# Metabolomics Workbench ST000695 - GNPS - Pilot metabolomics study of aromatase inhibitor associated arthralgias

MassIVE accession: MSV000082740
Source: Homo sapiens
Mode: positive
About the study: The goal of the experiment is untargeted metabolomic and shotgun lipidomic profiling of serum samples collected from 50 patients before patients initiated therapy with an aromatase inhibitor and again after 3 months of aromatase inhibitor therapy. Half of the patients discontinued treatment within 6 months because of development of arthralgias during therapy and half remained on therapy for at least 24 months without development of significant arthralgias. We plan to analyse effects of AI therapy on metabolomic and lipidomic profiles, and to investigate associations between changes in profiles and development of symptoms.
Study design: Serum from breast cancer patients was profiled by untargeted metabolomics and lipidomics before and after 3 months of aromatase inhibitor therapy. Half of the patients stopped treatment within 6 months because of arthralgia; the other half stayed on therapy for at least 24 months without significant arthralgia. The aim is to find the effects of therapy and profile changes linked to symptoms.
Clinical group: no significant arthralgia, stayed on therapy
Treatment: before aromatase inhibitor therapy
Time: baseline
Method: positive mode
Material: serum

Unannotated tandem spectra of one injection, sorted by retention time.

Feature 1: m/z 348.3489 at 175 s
  {348.3444, 100}
  {313.2743, 44}
  {113.0602, 39}
  {331.2892, 20}
  {239.2381, 15}
  {288.2229, 15}
  {331.2645, 12}
  {121.0669, 5}
  {107.0694, 5}
  {252.9906, 5}

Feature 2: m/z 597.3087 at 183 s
  {597.3109, 100}
  {562.4902, 48}
  {59.0633, 16}
  {579.4868, 14}
  {580.4915, 10}
  {544.4738, 10}
  {281.2477, 9}
  {537.2820, 8}
  {580.5202, 5}
  {455.1329, 5}

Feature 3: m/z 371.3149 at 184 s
  {195.0360, 100}
  {116.9700, 75}
  {268.2654, 64}
  {59.0619, 57}
  {355.0595, 44}
  {353.3277, 29}
  {311.0006, 27}
  {326.3032, 21}
  {109.0978, 16}
  {57.0745, 15}

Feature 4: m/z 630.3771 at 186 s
  {630.3743, 100}
  {531.2716, 60}
  {100.1135, 17}
  {119.0864, 15}
  {397.2054, 6}
  {613.4025, 6}
  {355.0598, 4}
  {373.0967, 4}
  {357.0668, 4}
  {397.1875, 3}

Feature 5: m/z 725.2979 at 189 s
  {195.0354, 100}
  {725.3073, 42}
  {116.9706, 8}
  {553.2634, 6}

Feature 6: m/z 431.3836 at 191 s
  {237.0821, 100}
  {195.0362, 76}
  {431.3828, 71}
  {116.9677, 24}
  {312.2940, 17}
  {371.1722, 9}
  {244.1896, 8}
  {330.2455, 8}
  {228.1978, 8}
  {59.0629, 7}

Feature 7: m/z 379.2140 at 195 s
  {362.2549, 100}
  {326.2301, 83}
  {344.2387, 34}
  {308.2220, 29}
  {251.1980, 25}
  {215.1804, 12}
  {233.1987, 10}
  {149.0274, 9}
  {123.1142, 9}
  {338.2140, 6}

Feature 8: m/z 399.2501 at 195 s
  {399.2469, 100}
  {341.1991, 77}
  {358.2226, 35}
  {299.1612, 33}
  {170.9965, 22}
  {243.0878, 19}
  {359.2082, 13}
  {199.0734, 13}
  {173.0117, 11}
  {381.3159, 11}

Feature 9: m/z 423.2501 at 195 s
  {341.1970, 100}
  {382.2234, 44}
  {423.2554, 21}
  {359.2076, 16}
  {406.3555, 13}
  {170.9939, 13}
  {156.9785, 10}
  {377.2234, 5}
  {400.2523, 5}
  {285.1267, 4}

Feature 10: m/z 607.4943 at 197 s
  {323.2255, 100}
  {607.4994, 95}
  {341.2388, 29}
  {413.2656, 12}
  {487.2203, 9}
  {413.2819, 3}

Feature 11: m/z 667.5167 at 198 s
  {667.5190, 100}
  {323.2249, 86}
  {607.4986, 85}
  {341.2368, 33}
  {309.2120, 24}
  {626.0844, 15}
  {383.2455, 12}
  {626.1158, 10}
  {327.2323, 7}
  {625.4915, 5}

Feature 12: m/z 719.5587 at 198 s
  {719.5607, 100}
  {184.0774, 15}

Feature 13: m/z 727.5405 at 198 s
  {667.5162, 100}
  {607.4943, 28}
  {323.2244, 21}
  {443.2693, 19}
  {383.2527, 11}
  {309.2106, 10}
  {341.2367, 6}
  {327.2218, 5}

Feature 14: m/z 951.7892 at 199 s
  {667.5172, 100}
  {951.7928, 27}
  {607.4961, 14}
  {323.2242, 9}
  {891.7782, 8}
  {309.2119, 5}

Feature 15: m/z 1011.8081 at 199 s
  {667.5172, 100}
  {1011.8120, 44}
  {951.7687, 11}
  {951.8076, 11}
  {727.5405, 6}
  {727.5878, 4}

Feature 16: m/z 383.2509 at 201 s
  {323.2264, 100}
  {383.2519, 35}
  {341.2396, 25}
  {81.0711, 5}
  {365.3266, 4}
  {157.0997, 4}
  {324.3262, 4}

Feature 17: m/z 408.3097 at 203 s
  {250.1775, 100}
  {149.0240, 88}
  {221.1734, 77}
  {408.3073, 63}
  {391.2790, 43}
  {266.1711, 36}
  {362.3039, 18}
  {279.1563, 16}
  {391.3029, 16}
  {367.2231, 15}

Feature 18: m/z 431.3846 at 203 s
  {431.3887, 100}
  {237.0833, 56}
  {195.0337, 29}
  {228.1940, 16}
  {244.1857, 9}
  {312.2957, 8}
  {116.9695, 7}
  {81.0684, 5}
  {181.1601, 5}
  {161.0364, 5}

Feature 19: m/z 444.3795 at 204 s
  {444.3747, 100}
  {59.0622, 54}
  {427.3211, 15}
  {324.2258, 8}
  {384.2497, 8}
  {323.2314, 7}
  {384.2756, 5}
  {342.2455, 5}
  {324.2357, 5}
  {310.2194, 5}

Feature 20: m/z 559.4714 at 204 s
  {559.4740, 100}
  {243.0138, 38}
  {541.4504, 23}
  {59.0508, 8}
  {217.0181, 6}
  {197.0538, 6}
  {59.0638, 2}

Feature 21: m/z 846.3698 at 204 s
  {829.3500, 100}
  {846.3673, 78}
  {551.2281, 19}
  {695.2597, 13}
  {279.1239, 6}
  {695.2994, 4}
  {315.1695, 4}
  {184.0772, 3}
  {397.2036, 3}
  {828.5875, 3}

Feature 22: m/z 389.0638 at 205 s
  {195.0363, 100}
  {116.9680, 28}
  {371.0544, 19}
  {389.0629, 7}
  {134.9785, 4}

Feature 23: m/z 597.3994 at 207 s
  {219.1741, 100}
  {597.4033, 50}
  {562.4893, 16}
  {580.3790, 5}
  {580.5023, 4}

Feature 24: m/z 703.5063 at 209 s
  {703.5030, 100}
  {643.3333, 54}
  {662.2911, 42}
  {184.0733, 33}
  {661.3290, 30}
  {195.0372, 15}
  {686.4651, 13}
  {643.2969, 13}
  {662.2634, 7}
  {662.3106, 7}

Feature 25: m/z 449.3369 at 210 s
  {59.0627, 100}
  {449.3345, 74}
  {195.0395, 5}

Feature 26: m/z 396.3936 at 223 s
  {59.0631, 100}
  {149.0231, 80}
  {379.2116, 43}
  {396.3958, 29}
  {379.3220, 20}
  {101.0596, 16}
  {261.1510, 8}
  {249.0761, 7}
  {351.2411, 6}
  {113.1324, 6}

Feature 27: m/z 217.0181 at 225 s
  {217.0173, 100}
  {173.0806, 16}
  {155.0702, 14}
  {111.0438, 10}
  {175.9881, 9}
  {83.0496, 7}
  {98.9766, 7}
  {55.0600, 5}
  {127.0756, 4}
  {133.9746, 4}

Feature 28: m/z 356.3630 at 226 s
  {339.3454, 100}
  {59.0630, 62}
  {356.3627, 18}
  {322.3175, 11}
  {304.3119, 6}
  {338.3444, 6}
  {253.1441, 4}
  {298.3102, 4}
  {161.0989, 4}
  {321.2588, 3}

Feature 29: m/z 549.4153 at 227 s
  {532.2777, 100}
  {549.4142, 83}
  {119.0870, 24}
  {540.9092, 19}
  {195.0391, 13}
  {133.0668, 12}
  {531.4648, 7}
  {532.3194, 6}
  {398.2008, 6}
  {120.0859, 6}

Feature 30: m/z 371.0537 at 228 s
  {195.0354, 100}
  {116.9680, 58}
  {59.0634, 54}
  {129.0536, 47}
  {268.2633, 23}
  {328.9981, 19}
  {329.0116, 19}
  {111.0437, 15}
  {101.0715, 14}
  {310.9986, 12}

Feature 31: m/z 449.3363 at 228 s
  {59.0633, 100}
  {449.3418, 72}
  {219.1687, 6}
  {123.1192, 6}
  {387.2978, 5}
  {195.0324, 3}

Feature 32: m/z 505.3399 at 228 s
  {505.3381, 100}
  {59.0631, 21}
  {496.8742, 19}
  {195.0352, 8}
  {187.1476, 4}
  {496.8932, 4}
  {444.9850, 3}
  {89.0602, 3}
  {133.0637, 2}
  {134.0660, 1}

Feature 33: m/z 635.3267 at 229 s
  {635.3246, 100}
  {579.2686, 22}
  {523.1986, 12}
  {467.1388, 9}
  {361.0934, 5}
  {219.1720, 4}
  {163.1093, 3}
  {279.1206, 3}
  {575.3071, 2}
  {298.3119, 2}

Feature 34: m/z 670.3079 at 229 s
  {653.2764, 100}
  {597.2155, 32}
  {670.3024, 16}
  {653.3698, 15}
  {541.1677, 6}
  {329.0974, 5}
  {409.0795, 3}

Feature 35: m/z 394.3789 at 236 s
  {59.0634, 100}
  {394.3797, 42}
  {377.3219, 16}
  {195.1230, 13}
  {377.2610, 7}
  {232.9849, 6}
  {89.0596, 5}
  {149.0208, 4}
  {359.3059, 3}

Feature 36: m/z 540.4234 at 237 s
  {540.4224, 100}
  {523.4429, 17}
  {340.3467, 12}
  {523.3751, 8}
  {327.2030, 8}
  {505.4050, 7}
  {477.1202, 6}
  {195.0369, 6}
  {267.1202, 4}
  {327.1860, 4}

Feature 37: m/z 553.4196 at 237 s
  {553.4149, 100}
  {59.0624, 16}
  {535.3969, 13}
  {489.4561, 11}
  {517.4694, 8}
  {217.0455, 4}
  {195.0391, 4}
  {377.1875, 3}
  {517.4511, 2}
  {388.9169, 1}

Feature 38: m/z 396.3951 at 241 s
  {59.0632, 100}
  {149.0239, 59}
  {396.3979, 35}
  {379.2116, 31}
  {101.0607, 10}
  {261.1474, 8}
  {249.0780, 5}
  {113.1338, 4}
  {71.0885, 4}

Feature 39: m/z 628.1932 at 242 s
  {355.0706, 100}
  {371.1017, 99}
  {628.1921, 59}
  {445.1177, 29}
  {223.0642, 22}
  {281.0515, 18}
  {341.0196, 18}
  {266.9997, 18}
  {429.0914, 16}
  {593.1597, 9}

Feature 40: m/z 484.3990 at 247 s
  {467.3236, 100}
  {101.0596, 14}
  {467.3578, 11}
  {217.1378, 10}
  {159.1040, 9}
  {101.0741, 7}
  {175.1292, 4}

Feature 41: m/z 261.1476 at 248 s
  {98.9773, 100}
  {140.0035, 29}
  {158.9971, 26}
  {159.9711, 24}
  {226.1804, 21}
  {226.2261, 16}
  {160.0089, 13}
  {177.0453, 9}
  {220.0538, 8}
  {99.9773, 5}

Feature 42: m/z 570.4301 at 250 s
  {570.4362, 100}
  {177.0925, 45}
  {489.4688, 10}
  {371.2276, 9}
  {553.4923, 8}
  {133.0653, 7}
  {517.4614, 6}
  {371.2026, 5}
  {493.3952, 5}
  {535.4824, 3}

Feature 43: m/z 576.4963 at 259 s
  {559.4732, 100}
  {576.4951, 85}
  {279.2331, 52}
  {541.4633, 25}
  {523.4446, 7}
  {559.3766, 6}
  {531.2720, 4}
  {375.3293, 4}
  {559.2880, 4}
  {367.3375, 4}

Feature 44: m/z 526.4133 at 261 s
  {526.4200, 100}
  {177.0910, 75}
  {327.1927, 29}
  {133.0647, 11}
  {133.0856, 10}
  {509.3825, 7}
  {89.0603, 3}
  {195.0366, 2}
  {491.4399, 2}

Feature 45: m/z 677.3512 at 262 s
  {677.3460, 100}
  {617.1788, 33}
  {59.0626, 11}
  {617.4484, 2}
  {59.0771, 2}
  {619.1525, 2}
  {616.1589, 1}
  {339.3512, 1}
  {338.3431, 1}

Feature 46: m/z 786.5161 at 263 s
  {786.5153, 100}
  {184.0726, 23}
  {768.5543, 10}
  {59.0624, 6}
  {769.5510, 3}
  {486.2616, 2}
  {661.1088, 1}
  {769.5353, 1}
  {726.4022, 1}
  {449.3603, 1}

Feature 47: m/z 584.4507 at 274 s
  {584.4509, 100}
  {177.0910, 43}
  {371.2053, 11}
  {195.0347, 9}
  {371.0521, 9}
  {372.0532, 5}
  {133.0666, 4}
  {567.4481, 4}
  {196.0367, 3}
  {441.3275, 2}

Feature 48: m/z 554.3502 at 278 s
  {217.0189, 100}
  {554.3494, 27}
  {355.0697, 13}
  {498.1043, 10}
  {371.1070, 9}
  {360.3235, 6}
  {223.0615, 5}
  {436.3199, 4}
  {267.0067, 4}

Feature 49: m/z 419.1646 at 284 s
  {419.1633, 100}
  {149.0223, 49}
  {275.1671, 17}
  {337.1809, 16}
  {293.1717, 16}
  {360.3102, 11}
  {127.1498, 10}
  {71.0869, 8}
  {57.0727, 7}
  {85.1016, 6}

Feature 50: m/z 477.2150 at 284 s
  {417.1596, 100}
  {335.1779, 53}
  {361.0982, 35}
  {279.1138, 24}
  {271.2053, 15}
  {223.0509, 12}
  {305.0341, 11}
  {215.1414, 9}
  {243.1747, 5}
  {159.0804, 3}

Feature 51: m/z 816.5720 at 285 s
  {195.0363, 100}
  {816.5718, 40}
  {196.0396, 18}
  {116.9683, 7}
  {184.0731, 6}

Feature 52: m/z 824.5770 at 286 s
  {806.5639, 100}
  {824.5765, 87}
  {184.0732, 24}
  {704.2943, 11}
  {621.3086, 7}
  {720.2787, 7}
  {722.3231, 6}
  {764.3329, 5}

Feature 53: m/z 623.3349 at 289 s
  {511.1916, 100}
  {567.2543, 77}
  {510.1866, 52}
  {455.1288, 21}
  {566.2512, 20}
  {454.1246, 19}
  {223.0516, 12}
  {336.1818, 10}
  {280.1173, 10}
  {224.0552, 10}

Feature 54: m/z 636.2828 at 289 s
  {619.2924, 100}
  {621.3148, 61}
  {455.1381, 20}
  {522.9378, 5}
  {454.1255, 5}
  {335.1740, 4}

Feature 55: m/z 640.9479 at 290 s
  {623.3172, 100}
  {624.3197, 73}
  {511.1891, 28}
  {567.2515, 19}
  {512.1938, 11}
  {510.1889, 10}
  {568.2587, 10}
  {455.1290, 6}
  {454.1270, 5}
  {566.2513, 4}

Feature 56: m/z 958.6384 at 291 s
  {621.3076, 100}
  {958.6439, 51}
  {565.2499, 10}
  {338.3426, 10}
  {509.1851, 9}

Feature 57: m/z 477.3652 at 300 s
  {477.3640, 100}
  {59.0633, 42}
  {417.1603, 38}
  {442.3246, 14}
  {335.1663, 9}
  {417.1442, 7}
  {335.1909, 6}
  {271.2093, 4}
  {417.3347, 3}

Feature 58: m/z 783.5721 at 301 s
  {783.5710, 100}
  {184.0748, 17}
  {765.5486, 13}
  {766.5415, 7}
  {464.2834, 7}
  {308.2926, 6}
  {282.2817, 4}
  {185.0765, 4}
  {765.5875, 3}
  {624.5109, 3}

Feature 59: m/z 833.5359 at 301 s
  {816.5118, 100}
  {219.1742, 77}
  {598.3474, 52}
  {542.3083, 25}
  {380.1803, 21}
  {788.5311, 21}
  {770.5080, 20}
  {184.0694, 20}
  {570.3587, 19}
  {356.0675, 17}

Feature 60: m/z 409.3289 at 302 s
  {149.0247, 100}
  {392.2888, 78}
  {150.0249, 71}
  {391.3246, 50}
  {151.0783, 49}
  {177.0912, 39}
  {165.0909, 38}
  {275.2044, 33}
  {57.0739, 33}
  {251.1666, 32}
